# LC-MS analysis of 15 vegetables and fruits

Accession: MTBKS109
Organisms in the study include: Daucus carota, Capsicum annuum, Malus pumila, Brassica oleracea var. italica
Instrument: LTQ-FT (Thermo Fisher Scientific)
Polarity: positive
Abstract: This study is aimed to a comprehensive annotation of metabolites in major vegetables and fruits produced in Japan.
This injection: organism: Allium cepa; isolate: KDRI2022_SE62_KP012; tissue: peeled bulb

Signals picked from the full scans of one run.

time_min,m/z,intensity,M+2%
78.37,195.087,2.9e3,-
78.45,846.069,5.8e3,-
78.51,677.019,2.0e4,-
78.51,612.644,1.5e4,-
78.51,967.418,7.5e3,-
78.51,238.071,6.7e3,-
78.51,413.232,3.0e3,-
78.57,337.273,4.9e4,-
78.57,955.576,4.5e4,-
78.57,284.331,2.2e4,-
78.68,357.013,1.7e4,-
78.68,748.639,1.2e4,-
78.72,332.330,7.0e3,-
78.72,373.240,7.0e3,-
78.72,399.234,4.3e3,-
78.78,324.207,2.2e4,-
78.78,959.672,7.2e3,-
78.78,299.239,2.8e3,-
78.90,674.481,9.8e3,-
78.95,440.277,2.7e4,-
78.95,643.586,5.4e3,-
79.00,383.258,9.6e3,-
79.06,236.091,2.7e3,-
79.20,394.297,4.7e3,-
79.20,361.278,4.0e3,-
79.28,293.210,3.7e3,-
79.28,392.283,3.5e3,-
79.36,346.258,5.1e3,-
79.63,207.159,3.5e3,-
79.70,358.367,2.0e4,-
79.70,339.234,5.1e3,-
79.70,268.063,1.8e3,-
79.93,955.579,3.7e4,-
79.93,337.273,1.0e4,-
79.93,288.253,8.7e3,-
79.93,789.157,4.0e3,-
79.99,325.255,1.3e4,-
79.99,500.274,8.2e3,-
79.99,311.221,7.1e3,-
79.99,516.250,6.5e3,-
79.99,287.222,4.4e3,-
79.99,399.241,3.5e3,-
79.99,239.210,2.7e3,-
80.04,343.266,4.5e4,-
80.04,314.341,1.6e4,-
80.04,962.243,8.3e3,-
80.04,846.074,5.4e3,-
80.04,377.289,4.6e3,-
80.10,287.046,7.2e3,-
80.10,670.706,6.1e3,-
80.10,270.097,4.4e3,-
80.17,1380.967,5.5e3,-
80.35,374.362,3.2e4,-
80.35,684.204,3.8e3,-
80.42,643.591,4.3e3,-
80.42,749.419,4.1e3,-
80.42,466.273,3.1e3,-
80.48,486.290,6.6e3,-
80.48,385.198,3.1e3,-
80.53,359.261,2.0e4,-
80.59,271.208,6.1e3,-
80.59,313.236,4.7e3,-
80.59,680.467,3.8e3,-
80.64,751.770,4.7e3,-
80.64,627.153,3.2e3,-
80.64,392.283,2.4e3,-
80.64,256.081,2.4e3,-
80.75,613.793,8.4e3,-
80.75,467.276,4.9e3,-
80.86,532.347,4.3e4,-
80.86,353.268,3.2e4,-
80.86,497.310,2.4e4,-
80.86,537.303,2.4e4,-
80.86,485.287,2.1e4,-
80.86,553.276,1.6e4,-
80.86,515.318,8.7e3,-
80.86,304.084,3.6e3,-
80.91,959.672,6.4e3,-
80.91,256.227,5.5e3,-
80.96,252.087,2.7e3,-
81.02,326.378,7.8e3,-
81.08,675.748,1.6e4,-
81.08,1127.638,5.0e3,-
81.08,684.205,3.4e3,-
81.08,274.091,2.9e3,-
81.14,959.688,6.2e3,-
81.14,380.981,4.1e3,-
81.19,468.280,5.4e3,-
81.19,404.317,3.5e3,-
81.24,376.287,1.5e4,-
81.32,381.243,1.6e4,-
81.40,408.277,3.5e3,-
81.59,390.303,9.6e3,-
81.59,627.164,3.9e3,-
81.65,293.211,2.9e3,-
81.71,466.292,2.8e4,-
81.71,698.433,1.4e4,-
81.71,681.408,1.0e4,-
81.71,666.600,6.0e3,-
81.83,673.218,1.6e4,-
81.83,736.553,5.3e3,-
81.83,667.594,3.4e3,-
81.83,341.020,2.9e3,-
81.98,613.794,9.2e3,-
81.98,967.422,7.3e3,-
81.98,959.684,6.5e3,-
81.98,537.305,5.0e3,-
82.05,552.419,7.9e3,-
82.05,532.348,6.9e3,-
82.05,670.707,6.1e3,-
82.11,542.320,1.1e4,-
82.16,751.769,5.2e3,-
82.16,207.159,3.4e3,-
82.21,750.202,1.5e4,-
82.21,967.408,8.8e3,-
82.21,613.688,7.9e3,-
82.21,959.672,7.7e3,-
82.21,383.265,4.3e3,-
82.21,237.087,3.5e3,-
82.21,304.083,3.4e3,-
82.26,964.822,9.3e3,-
82.26,279.232,4.3e3,-
82.34,454.292,1.8e4,-
82.34,847.065,7.3e3,-
82.42,410.240,3.1e3,-
82.49,547.006,9.0e3,-
82.49,329.287,6.3e3,-
82.55,547.009,8.8e3,-
82.67,512.273,8.3e3,-
82.67,643.592,6.7e3,-
82.79,1127.633,4.9e3,-
82.79,550.320,3.2e3,-
82.85,639.549,4.8e3,-
82.85,270.097,4.3e3,-
82.90,482.323,3.4e4,-
82.90,494.325,5.2e3,-
82.90,408.273,2.9e3,-
82.95,369.224,3.1e3,-
83.01,503.036,4.8e3,-
83.01,293.211,4.3e3,-
83.01,364.267,3.5e3,-
83.01,492.308,3.2e3,-
83.06,572.336,1.6e4,-
83.06,392.284,3.3e3,-
83.12,670.711,5.2e3,-
83.12,399.255,4.7e3,-
83.12,404.318,3.4e3,-
83.12,324.243,1.9e3,-
83.12,436.253,1.9e3,-
83.18,382.245,5.0e3,-
83.28,397.217,1.1e4,-
83.28,684.206,4.3e3,-
83.28,274.092,4.0e3,-
83.33,627.151,4.5e3,-
83.41,680.477,5.7e3,-
83.47,408.276,2.9e3,-
83.65,346.258,3.9e3,-
83.69,959.667,8.0e3,-
83.75,1039.673,4.2e4,-
83.75,612.644,1.6e4,-
83.75,748.641,1.3e4,-
83.75,639.566,6.6e3,-
83.75,598.312,6.4e3,-
83.80,542.320,2.2e4,-
83.80,677.019,2.1e4,-
83.80,558.294,2.0e4,-
83.80,613.795,1.2e4,-
83.80,615.791,8.0e3,-
83.80,959.682,7.5e3,-
83.80,839.163,6.7e3,-
83.80,520.189,4.0e3,-
83.80,377.290,3.5e3,-
83.86,614.737,2.0e4,-
83.86,750.202,1.7e4,-
83.86,674.481,1.3e4,-
83.86,962.241,9.5e3,-
83.86,666.604,7.8e3,-
83.86,520.233,6.0e3,-
83.86,751.768,5.1e3,-
83.86,346.284,4.2e3,-
83.86,398.226,2.9e3,-
83.94,681.498,3.7e3,-
84.00,973.626,2.4e4,-
84.07,476.272,6.6e3,-
84.12,907.577,2.8e4,-
84.12,313.273,8.5e3,-
84.12,694.490,5.5e3,-
84.12,207.159,3.2e3,-
84.15,261.087,5.1e3,-
84.15,615.437,4.4e3,-
84.21,312.362,2.0e4,-
84.35,967.417,7.7e3,-
84.35,667.600,5.8e3,-
84.35,508.340,4.3e3,-
84.53,684.210,5.9e3,-
84.59,377.288,2.3e3,-
84.69,522.283,3.5e4,-
84.75,426.289,4.1e3,-
84.75,627.157,4.0e3,-
84.75,408.278,2.4e3,-
